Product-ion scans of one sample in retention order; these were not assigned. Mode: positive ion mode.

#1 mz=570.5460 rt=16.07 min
│ M/Z │ I │
│ 135.0959 │ 4 │
│ 149.0853 │ 3 │
│ 207.2241 │ 2 │
│ 225.1650 │ 25 │
│ 254.2371 │ 12 │
│ 271.3245 │ 3 │
│ 272.2653 │ 55 │
│ 328.2792 │ 8 │
│ 496.5240 │ 7 │
│ 570.5543 │ 100 │

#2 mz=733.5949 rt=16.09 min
│ M/Z │ I │
│ 184.0378 │ 100 │
│ 185.1375 │ 5 │
│ 488.2720 │ 4 │
│ 523.2438 │ 4 │
│ 607.8461 │ 4 │
│ 611.6283 │ 3 │
│ 675.5405 │ 6 │
│ 715.6101 │ 84 │
│ 716.6584 │ 6 │

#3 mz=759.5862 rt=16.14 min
│ M/Z │ I │
│ 184.0790 │ 100 │
│ 185.1954 │ 14 │
│ 570.5767 │ 59 │
│ 574.7303 │ 22 │
│ 650.6602 │ 15 │
│ 699.6909 │ 20 │
│ 700.6180 │ 81 │
│ 701.4507 │ 36 │
│ 741.3376 │ 28 │
│ 742.4418 │ 32 │

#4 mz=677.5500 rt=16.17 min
│ M/Z │ I │
│ 184.0733 │ 100 │
│ 185.0770 │ 29 │
│ 186.0778 │ 13 │

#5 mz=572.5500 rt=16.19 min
│ M/Z │ I │
│ 225.1845 │ 42 │
│ 226.1612 │ 37 │
│ 254.2495 │ 17 │
│ 255.2680 │ 21 │
│ 272.2284 │ 100 │
│ 273.2589 │ 100 │
│ 274.2707 │ 11 │
│ 328.2826 │ 13 │
│ 329.2935 │ 17 │
│ 497.5009 │ 21 │

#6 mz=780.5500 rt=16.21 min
│ M/Z │ I │
│ 184.0341 │ 100 │
│ 184.9932 │ 3 │
│ 464.3116 │ 5 │
│ 626.5005 │ 3 │
│ 698.5670 │ 8 │
│ 724.5083 │ 15 │
│ 780.5615 │ 11 │

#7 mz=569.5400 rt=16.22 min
│ M/Z │ I │
│ 123.0395 │ 5 │
│ 135.0443 │ 10 │
│ 149.0577 │ 6 │
│ 207.1258 │ 5 │
│ 225.1361 │ 46 │
│ 254.2191 │ 21 │
│ 271.2558 │ 5 │
│ 272.2417 │ 100 │
│ 328.2722 │ 13 │
│ 496.4579 │ 13 │

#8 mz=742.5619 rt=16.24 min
│ M/Z │ I │
│ 184.0250 │ 30 │
│ 570.6786 │ 19 │
│ 618.5640 │ 40 │
│ 619.5452 │ 100 │
│ 683.5670 │ 21 │
│ 684.5645 │ 12 │
│ 697.6084 │ 28 │
│ 698.5725 │ 24 │
│ 724.6512 │ 7 │
│ 725.6014 │ 5 │

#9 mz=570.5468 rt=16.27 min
│ M/Z │ I │
│ 135.0599 │ 9 │
│ 149.1122 │ 6 │
│ 225.1823 │ 42 │
│ 226.1967 │ 10 │
│ 254.2559 │ 18 │
│ 255.2624 │ 5 │
│ 272.2625 │ 100 │
│ 273.2638 │ 27 │
│ 328.3457 │ 18 │
│ 496.5945 │ 13 │

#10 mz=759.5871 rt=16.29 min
│ M/Z │ I │
│ 184.0045 │ 100 │
│ 505.2044 │ 28 │
│ 635.5355 │ 32 │
│ 677.9113 │ 31 │
│ 697.7063 │ 45 │
│ 699.7221 │ 42 │
│ 700.6232 │ 80 │
│ 701.6266 │ 53 │
│ 741.5355 │ 64 │
│ 742.7314 │ 27 │

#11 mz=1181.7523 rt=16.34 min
│ M/Z │ I │
│ 664.6786 │ 55 │
│ 723.7109 │ 100 │
│ 787.5433 │ 51 │
│ 903.6536 │ 63 │
│ 1034.4626 │ 57 │
│ 1099.6688 │ 95 │
│ 1102.3691 │ 47 │
│ 1123.6344 │ 70 │
│ 1145.8134 │ 62 │
│ 1164.2662 │ 46 │

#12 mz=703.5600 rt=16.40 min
│ M/Z │ I │
│ 184.0797 │ 100 │
│ 185.1040 │ 28 │
│ 186.0769 │ 13 │
│ 684.6221 │ 4 │
│ 685.6921 │ 14 │

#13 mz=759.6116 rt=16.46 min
│ M/Z │ I │
│ 167.1881 │ 9 │
│ 171.1267 │ 6 │
│ 184.0734 │ 100 │
│ 185.0767 │ 13 │
│ 306.7173 │ 7 │
│ 310.0734 │ 7 │
│ 346.3112 │ 8 │
│ 546.8954 │ 7 │
│ 576.4952 │ 12 │
│ 672.2109 │ 8 │

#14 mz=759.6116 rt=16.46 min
│ M/Z │ I │
│ 184.1231 │ 31 │
│ 574.4928 │ 14 │
│ 576.4972 │ 40 │
│ 577.3417 │ 9 │
│ 619.8269 │ 15 │
│ 700.5877 │ 100 │
│ 701.5977 │ 68 │
│ 715.7278 │ 26 │
│ 716.5956 │ 13 │
│ 741.7543 │ 25 │

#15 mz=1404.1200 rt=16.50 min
│ M/Z │ I │
│ 701.5920 │ 80 │
│ 702.5591 │ 100 │
│ 703.5792 │ 25 │
│ 716.5526 │ 4 │
│ 884.0500 │ 5 │
│ 884.6787 │ 47 │
│ 885.6504 │ 77 │
│ 886.6316 │ 24 │

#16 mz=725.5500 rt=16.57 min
│ M/Z │ I │
│ 146.9820 │ 18 │
│ 540.4764 │ 20 │
│ 541.4792 │ 100 │
│ 542.4817 │ 57 │
│ 665.4713 │ 37 │
│ 666.4749 │ 27 │

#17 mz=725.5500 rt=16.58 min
│ M/Z │ I │
│ 541.4756 │ 4 │
│ 664.7353 │ 13 │
│ 665.5252 │ 100 │
│ 666.4032 │ 53 │

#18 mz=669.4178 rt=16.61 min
│ M/Z │ I │
│ 411.3740 │ 3 │
│ 545.5521 │ 11 │
│ 577.8574 │ 4 │
│ 611.3007 │ 100 │
│ 651.5645 │ 8 │

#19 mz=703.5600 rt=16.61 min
│ M/Z │ I │
│ 184.0481 │ 100 │
│ 185.0964 │ 32 │
│ 186.0892 │ 15 │
│ 685.5764 │ 15 │

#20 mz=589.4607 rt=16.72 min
│ M/Z │ I │
│ 277.2730 │ 6 │
│ 319.2529 │ 8 │
│ 500.5432 │ 3 │
│ 507.0873 │ 3 │
│ 513.3873 │ 4 │
│ 529.2394 │ 11 │
│ 531.3888 │ 100 │
│ 553.3405 │ 10 │
│ 570.5552 │ 6 │
│ 571.5104 │ 15 │

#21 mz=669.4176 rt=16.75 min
│ M/Z │ I │
│ 269.2394 │ 12 │
│ 311.3337 │ 9 │
│ 341.2910 │ 12 │
│ 364.3345 │ 9 │
│ 551.5029 │ 11 │
│ 593.4038 │ 11 │
│ 600.9540 │ 10 │
│ 611.4068 │ 100 │
│ 614.3304 │ 12 │
│ 651.1196 │ 23 │

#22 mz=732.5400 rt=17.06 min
│ M/Z │ I │
│ 184.0409 │ 100 │
│ 185.0351 │ 32 │
│ 186.0322 │ 12 │
│ 591.5732 │ 10 │

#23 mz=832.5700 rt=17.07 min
│ M/Z │ I │
│ 184.0078 │ 100 │
│ 184.9931 │ 28 │
│ 185.9931 │ 9 │
│ 647.4959 │ 4 │
│ 750.5295 │ 48 │
│ 832.5704 │ 7 │

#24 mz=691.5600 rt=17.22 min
│ M/Z │ I │
│ 124.9997 │ 4 │
│ 184.0733 │ 100 │
│ 185.0771 │ 27 │
│ 186.0777 │ 11 │

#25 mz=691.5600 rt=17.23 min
│ M/Z │ I │
│ 184.0601 │ 100 │
│ 185.0707 │ 32 │
│ 186.0672 │ 14 │
│ 673.6178 │ 13 │

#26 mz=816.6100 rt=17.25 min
│ M/Z │ I │
│ 183.9888 │ 12 │
│ 546.4068 │ 8 │
│ 633.5894 │ 5 │
│ 647.5908 │ 6 │
│ 756.4005 │ 10 │
│ 757.4965 │ 51 │
│ 758.6262 │ 100 │
│ 778.6472 │ 5 │
│ 784.6408 │ 8 │
│ 799.6492 │ 5 │

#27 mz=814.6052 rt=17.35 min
│ M/Z │ I │
│ 105.0693 │ 9 │
│ 146.9815 │ 45 │
│ 174.0788 │ 10 │
│ 184.0731 │ 90 │
│ 341.3045 │ 9 │
│ 342.3057 │ 14 │
│ 439.8784 │ 7 │
│ 609.4902 │ 24 │
│ 629.5470 │ 15 │
│ 631.4688 │ 100 │

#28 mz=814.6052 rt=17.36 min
│ M/Z │ I │
│ 628.4922 │ 4 │
│ 629.5320 │ 23 │
│ 755.4221 │ 25 │
│ 756.5190 │ 100 │
│ 782.5263 │ 6 │

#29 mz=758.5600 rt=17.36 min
│ M/Z │ I │
│ 184.0271 │ 100 │
│ 185.0283 │ 27 │
│ 186.0393 │ 10 │

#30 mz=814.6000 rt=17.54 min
│ M/Z │ I │
│ 627.5743 │ 12 │
│ 628.6453 │ 22 │
│ 629.5379 │ 100 │
│ 756.5654 │ 9 │

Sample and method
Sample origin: Homo sapiens
Instrument: LTQ Velos ETD
Clinical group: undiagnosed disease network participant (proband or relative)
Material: blood plasma
Method: LC-MS/MS lipidomics positive mode
Title: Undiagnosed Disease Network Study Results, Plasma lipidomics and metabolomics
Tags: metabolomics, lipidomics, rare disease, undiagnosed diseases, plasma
